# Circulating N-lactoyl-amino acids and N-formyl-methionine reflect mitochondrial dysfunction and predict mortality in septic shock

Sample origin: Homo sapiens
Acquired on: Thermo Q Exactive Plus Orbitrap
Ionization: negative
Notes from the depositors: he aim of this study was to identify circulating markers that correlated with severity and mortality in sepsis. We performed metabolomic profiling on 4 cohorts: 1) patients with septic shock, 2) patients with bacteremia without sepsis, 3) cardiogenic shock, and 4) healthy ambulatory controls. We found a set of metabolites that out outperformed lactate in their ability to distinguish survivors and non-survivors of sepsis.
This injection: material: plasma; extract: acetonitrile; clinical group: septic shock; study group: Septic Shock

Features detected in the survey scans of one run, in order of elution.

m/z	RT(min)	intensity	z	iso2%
200.035	3.32	2.7e5	-	-
166.984	3.32	1.3e5	-	-
251.945	3.32	1.1e5	-	-
202.032	3.32	9.0e4	-	-
134.037	3.32	8.3e4	-	-
155.046	3.32	6.8e4	-	-
481.219	3.32	4.1e4	-	-
321.001	3.32	3.9e4	-	-
330.919	3.34	5.2e5	1	39
252.942	3.34	5.0e5	-	-
210.932	3.34	2.6e5	-	-
254.939	3.34	2.2e5	-	-
528.264	3.34	2.1e5	1	-
329.923	3.34	1.2e5	-	-
211.049	3.34	1.1e5	-	-
234.931	3.34	1.1e5	-	-
209.034	3.34	1.0e5	-	-
277.090	3.34	9.8e4	-	-
314.905	3.34	9.8e4	-	-
253.942	3.34	7.7e4	-	-
213.046	3.34	4.7e4	-	-
311.912	3.34	4.7e4	-	-
236.928	3.34	4.5e4	-	-
346.092	3.36	1.4e5	-	-
367.055	3.36	9.0e4	-	-
310.116	3.36	8.6e4	-	-
172.958	3.36	7.0e4	-	-
313.909	3.36	5.2e4	-	-
136.863	3.36	4.7e4	-	-
348.090	3.36	4.2e4	-	-
250.945	3.36	3.8e4	-	-
286.912	3.38	4.0e4	-	-
253.019	3.40	6.3e4	-	-
385.028	3.40	3.6e4	-	-
276.055	3.40	3.4e4	-	-
282.052	3.40	3.0e4	-	-
185.022	3.42	3.4e5	1	33
245.078	3.42	2.6e5	1	-
258.921	3.42	2.4e5	-	-
276.932	3.42	9.8e4	-	-
305.099	3.42	4.8e4	-	-
259.921	3.42	4.6e4	-	-
330.124	3.42	3.0e4	-	-
97.005	3.44	7.5e4	-	-
125.900	3.44	3.0e4	-	-
195.010	3.44	2.8e4	-	-
114.031	3.46	1.1e5	-	-
583.257	3.46	4.2e4	-	-
162.042	3.46	4.0e4	-	-
305.055	3.48	6.1e5	1	30
193.013	3.48	9.0e4	-	-
232.925	3.48	4.8e4	-	-
293.055	3.48	4.2e4	-	-
137.036	3.50	1.4e5	-	-
257.925	3.53	5.5e4	-	-
301.120	3.53	3.5e4	-	-
215.015	3.55	3.8e5	1	35
619.289	3.55	2.6e5	1	-
151.040	3.55	1.3e5	-	-
164.836	3.55	9.4e4	-	-
99.926	3.55	7.3e4	-	-
599.321	3.55	6.2e4	-	-
336.160	3.55	5.0e4	-	-
597.305	3.57	5.1e4	-	-
198.954	3.59	8.6e5	-	-
197.958	3.59	1.9e5	-	-
180.053	3.59	1.4e5	-	-
595.289	3.59	1.4e5	-	-
526.248	3.59	1.2e5	1	-
199.954	3.59	1.1e5	-	-
332.077	3.59	4.7e4	-	-
183.052	3.59	4.5e4	-	-
944.012	3.59	4.1e4	-	-
739.803	3.61	5.6e5	1	34
517.244	3.61	2.1e5	-	-
204.030	3.61	8.9e4	-	-
329.483	3.61	5.8e4	-	-
330.481	3.61	5.3e4	-	-
278.055	3.61	3.3e4	-	-
77.016	3.63	3.2e5	-	-
262.620	3.63	2.4e5	-	-
319.166	3.63	7.9e4	-	-
200.951	3.63	6.1e4	-	-
248.064	3.63	4.0e4	-	-
124.991	3.65	9.3e5	-	-
243.135	3.65	8.4e5	1	-
293.066	3.65	5.3e4	-	-
267.035	3.65	3.8e4	-	-
595.350	3.65	3.8e4	-	-
244.041	3.65	3.0e4	-	-
260.056	3.67	3.1e5	-	-
307.086	3.67	3.0e5	-	-
139.985	3.67	2.8e5	-	-
350.088	3.67	1.9e5	-	-
462.177	3.67	1.5e5	-	-
252.088	3.67	7.7e4	-	-
838.006	3.67	6.8e4	1	62
134.013	3.67	6.5e4	-	-
217.062	3.67	6.1e4	-	-
836.009	3.67	6.0e4	-	-
277.096	3.67	6.0e4	-	-
328.484	3.67	5.0e4	-	-
354.986	3.67	4.0e4	-	-
696.665	3.67	3.4e4	-	-
224.079	3.69	7.1e5	1	-
140.976	3.69	5.0e5	-	-
197.068	3.69	3.4e5	-	-
195.976	3.69	2.8e5	-	-
611.380	3.69	1.5e5	1	-
262.053	3.69	1.1e5	-	-
167.035	3.69	1.1e5	-	-
108.920	3.69	8.6e4	-	-
837.339	3.69	6.4e4	-	-
91.967	3.69	5.7e4	-	-
248.980	3.69	5.5e4	-	-
196.843	3.69	4.3e4	-	-
138.988	3.69	4.1e4	-	-
496.993	3.69	3.2e4	-	-
94.991	3.69	2.9e4	-	-
70.946	3.71	8.8e5	-	-
137.024	3.71	8.5e5	1	-
142.973	3.71	4.7e5	-	-
87.973	3.71	4.0e5	-	-
264.101	3.71	3.8e5	-	-
89.970	3.71	2.9e5	-	-
127.051	3.71	2.7e5	-	-
193.979	3.71	2.1e5	-	-
258.992	3.71	2.0e5	-	-
74.940	3.71	2.0e5	-	-
127.015	3.71	1.7e5	-	-
125.946	3.71	1.4e5	-	-
123.949	3.71	1.4e5	-	-
197.973	3.71	1.4e5	-	-
168.030	3.71	1.3e5	-	-
313.057	3.71	9.2e4	-	-
291.210	3.71	7.7e4	-	-
126.056	3.71	6.5e4	-	-
185.082	3.71	5.7e4	-	-
138.056	3.71	5.4e4	-	-
98.036	3.71	3.9e4	-	-
112.999	3.73	6.9e5	1	12
119.045	3.73	4.0e5	-	-
105.019	3.73	4.0e5	-	-
286.115	3.73	3.5e5	2	-
166.018	3.73	3.2e5	-	-
108.030	3.73	2.5e5	-	-
196.028	3.73	2.2e5	-	-
178.051	3.73	1.7e5	-	-
125.036	3.73	1.6e5	-	-
337.167	3.73	1.4e5	-	-
288.778	3.73	1.2e5	-	-
123.048	3.73	1.1e5	-	-
121.033	3.73	1.1e5	-	-
120.049	3.73	1.0e5	-	-
156.067	3.73	1.0e5	-	-
114.056	3.73	9.9e4	-	-
106.923	3.73	8.9e4	-	-
201.113	3.73	8.9e4	-	-
257.176	3.73	8.9e4	-	-
261.008	3.73	8.9e4	-	-
319.059	3.73	8.7e4	-	-
337.177	3.73	6.0e4	-	-
146.046	3.73	4.7e4	-	-
301.983	3.73	4.3e4	-	-
139.051	3.73	3.9e4	-	-
91.031	3.73	3.0e4	-	-
88.004	3.75	8.3e5	1	12
273.008	3.75	7.1e5	-	-
112.986	3.75	7.1e5	-	-
131.035	3.75	6.7e5	-	-
125.995	3.75	5.7e5	-	-
158.082	3.75	5.7e5	1	-
249.044	3.75	5.3e5	-	-
252.063	3.75	5.1e5	-	-
94.981	3.75	5.0e5	-	-
145.051	3.75	5.0e5	-	-
129.036	3.75	4.9e5	-	-
144.067	3.75	4.8e5	-	-
79.957	3.75	4.6e5	-	-
481.244	3.75	4.4e5	1	-
103.044	3.75	4.3e5	-	-
173.082	3.75	3.9e5	-	-
159.066	3.75	3.7e5	-	-
126.031	3.75	3.4e5	-	-
183.139	3.75	3.3e5	-	-
187.098	3.75	2.8e5	-	-
130.051	3.75	2.8e5	1	-
279.233	3.75	2.8e5	1	-
103.043	3.75	2.7e5	-	-
139.017	3.75	2.6e5	-	-
167.046	3.75	2.6e5	-	-
85.030	3.75	2.5e5	-	-
72.993	3.75	2.4e5	-	-
255.160	3.75	2.3e5	-	-
132.055	3.75	2.2e5	-	-
112.015	3.75	1.9e5	-	-
126.996	3.75	1.8e5	-	-
240.984	3.75	1.8e5	-	-
217.035	3.75	1.8e5	-	-
186.114	3.75	1.8e5	-	-
167.066	3.75	1.7e5	-	-
222.077	3.75	1.7e5	-	-
287.124	3.75	1.6e5	-	-
188.093	3.75	1.6e5	-	-
143.035	3.75	1.6e5	-	-
128.040	3.75	1.5e5	-	-
103.036	3.75	1.5e5	-	-
170.082	3.75	1.4e5	-	-
157.062	3.75	1.4e5	-	-
172.062	3.75	1.3e5	-	-
91.051	3.75	1.2e5	-	-
88.041	3.75	1.2e5	-	-
177.023	3.75	1.1e5	-	-
130.023	3.75	1.1e5	-	-
269.176	3.75	1.0e5	-	-
156.030	3.75	1.0e5	-	-
99.045	3.75	9.8e4	-	-
134.865	3.75	9.6e4	-	-
237.077	3.75	9.5e4	-	-
171.066	3.75	9.0e4	-	-
157.051	3.75	9.0e4	-	-
121.044	3.75	8.9e4	-	-
123.020	3.75	7.7e4	-	-
174.077	3.75	7.4e4	-	-
124.040	3.75	7.2e4	-	-
305.151	3.75	6.5e4	-	-
198.114	3.75	5.9e4	-	-
297.243	3.75	5.7e4	-	-
323.134	3.75	5.5e4	-	-
172.098	3.75	5.4e4	-	-
138.020	3.75	5.0e4	-	-
132.030	3.75	4.8e4	-	-
271.228	3.75	4.5e4	-	-
138.031	3.75	4.4e4	-	-
164.035	3.75	3.9e4	-	-
185.057	3.75	3.9e4	-	-
140.035	3.75	3.5e4	-	-
90.019	3.77	8.8e5	-	-
105.053	3.77	7.4e5	-	-
115.040	3.77	6.3e5	1	21
144.030	3.77	5.8e5	-	-
74.025	3.77	5.4e5	-	-
283.264	3.77	4.8e5	1	-
195.033	3.77	3.8e5	-	-
207.014	3.77	3.8e5	-	-
281.249	3.77	3.7e5	1	-
180.034	3.77	2.7e5	-	-
145.014	3.77	2.2e5	-	-
159.030	3.77	2.1e5	-	-
108.063	3.77	2.1e5	-	-
326.088	3.77	2.0e5	-	-
251.021	3.77	2.0e5	-	-
249.061	3.77	2.0e5	-	-
112.040	3.77	1.7e5	-	-
269.212	3.77	1.6e5	-	-
284.991	3.77	1.6e5	-	-
101.028	3.77	1.6e5	-	-
210.033	3.77	1.5e5	-	-
182.950	3.77	1.4e5	-	-
260.096	3.77	1.3e5	-	-
189.004	3.77	1.2e5	-	-
103.045	3.77	1.2e5	-	-
196.073	3.77	1.2e5	-	-
254.040	3.77	1.1e5	-	-
143.071	3.77	1.1e5	-	-
305.055	3.77	9.8e4	-	-
133.061	3.77	7.6e4	-	-
253.218	3.77	7.6e4	-	-
252.080	3.77	7.6e4	-	-
303.233	3.77	7.2e4	-	-
187.061	3.77	7.2e4	-	-
316.660	3.77	7.2e4	-	-
170.046	3.77	7.0e4	-	-
250.024	3.77	5.8e4	-	-
297.027	3.77	5.7e4	-	-
169.087	3.77	4.7e4	-	-
153.030	3.77	4.7e4	-	-
154.026	3.77	4.6e4	-	-
143.046	3.77	4.0e4	-	-
241.217	3.77	4.0e4	-	-
269.249	3.77	3.7e4	-	-
274.003	3.79	7.0e5	-	-
100.004	3.79	3.1e5	-	-
500.279	3.79	2.4e5	-	-
128.047	3.79	1.5e5	-	-
243.160	3.79	1.3e5	-	-
230.023	3.79	1.2e5	-	-
158.046	3.79	1.1e5	-	-
150.056	3.79	1.1e5	-	-
328.998	3.79	1.1e5	-	-
122.025	3.79	8.7e4	-	-
171.103	3.79	8.5e4	-	-
502.275	3.79	7.4e4	-	-
288.010	3.79	5.6e4	-	-
113.061	3.79	5.0e4	-	-
168.041	3.79	5.0e4	-	-
102.056	3.79	3.5e4	-	-
330.919	3.81	4.7e5	-	-
93.035	3.81	2.2e5	-	-
332.916	3.81	1.8e5	-	-
236.103	3.81	1.8e5	-	-
325.165	3.81	1.1e5	-	-
253.145	3.81	1.0e5	-	-
267.045	3.81	8.8e4	-	-
406.976	3.81	8.4e4	-	-
289.189	3.81	7.7e4	-	-
337.058	3.81	7.6e4	-	-
327.163	3.81	6.7e4	-	-
187.121	3.81	6.4e4	-	-
96.960	3.81	5.8e4	-	-
278.938	3.81	5.1e4	-	-
136.052	3.81	4.9e4	-	-
177.040	3.81	4.5e4	-	-
89.028	3.81	3.8e4	-	-
224.028	3.83	5.6e5	-	-
233.084	3.83	4.8e5	-	-
232.976	3.83	2.7e5	-	-
312.074	3.83	2.7e5	-	-
312.909	3.83	2.3e5	1	44
157.027	3.83	1.9e5	-	-
242.044	3.83	1.7e5	-	-
163.007	3.83	1.5e5	-	-
232.087	3.83	1.1e5	-	-
202.072	3.83	9.8e4	-	-
226.024	3.83	9.6e4	-	-
110.025	3.83	9.2e4	-	-
137.987	3.83	8.2e4	-	-
206.017	3.83	7.8e4	-	-
136.040	3.83	6.8e4	-	-
314.151	3.83	6.5e4	-	-
208.062	3.83	5.9e4	-	-
220.887	3.83	5.5e4	-	-
105.038	3.83	4.8e4	-	-
242.985	3.83	3.9e4	-	-
134.074	3.83	3.6e4	-	-
597.365	3.85	5.6e5	1	-
210.932	3.85	4.8e5	-	-
100.023	3.85	4.3e5	-	-
144.012	3.85	2.4e5	-	-
229.119	3.85	2.4e5	-	-
181.072	3.85	2.0e5	-	-
262.039	3.85	2.0e5	-	-
533.239	3.85	1.7e5	-	-
197.046	3.85	1.7e5	-	-
303.002	3.85	1.5e5	-	-
121.051	3.85	1.5e5	-	-
147.047	3.85	1.3e5	-	-
319.140	3.85	1.3e5	-	-
209.934	3.85	1.1e5	-	-
537.271	3.85	9.8e4	-	-
547.268	3.85	9.2e4	-	-
309.652	3.85	8.8e4	-	-
191.093	3.85	8.6e4	-	-
220.061	3.85	7.9e4	-	-
227.021	3.85	7.1e4	-	-
311.912	3.85	6.3e4	-	-
118.969	3.85	6.1e4	-	-
156.912	3.85	5.9e4	-	-
244.041	3.85	5.7e4	-	-
132.946	3.85	5.2e4	-	-
336.073	3.87	8.3e5	-	-
315.042	3.87	6.8e5	1	-
220.971	3.87	4.5e5	-	-
160.935	3.87	4.4e5	-	-
166.835	3.87	4.2e5	-	-
343.995	3.87	3.2e5	-	-
267.074	3.87	3.1e5	-	-
195.053	3.87	2.7e5	-	-
193.035	3.87	2.4e5	-	-
482.230	3.87	2.4e5	1	-
168.832	3.87	1.8e5	-	-
535.255	3.87	1.8e5	-	-
159.845	3.87	1.3e5	-	-
161.842	3.87	1.3e5	-	-
509.276	3.87	1.2e5	-	-
159.939	3.87	1.1e5	-	-
175.025	3.87	9.8e4	-	-
332.077	3.87	8.9e4	-	-
171.832	3.87	8.0e4	-	-
280.938	3.87	6.7e4	-	-
173.057	3.87	6.1e4	-	-
87.020	3.87	5.5e4	-	-
183.016	3.87	5.2e4	-	-
163.839	3.87	4.3e4	-	-
201.802	3.87	4.3e4	-	-
135.895	3.89	8.6e5	-	-
152.884	3.89	7.7e5	-	-
150.887	3.89	7.6e5	-	-
201.027	3.89	6.1e5	1	-
213.017	3.89	4.7e5	-	-
276.978	3.89	4.6e5	-	-
158.021	3.89	4.0e5	-	-
132.900	3.89	3.8e5	-	-
115.015	3.89	3.6e5	-	-
223.061	3.89	3.2e5	-	-
137.892	3.89	2.7e5	-	-
212.839	3.89	2.7e5	-	-
174.964	3.89	2.7e5	-	-
154.881	3.89	2.6e5	-	-
219.037	3.89	2.5e5	-	-
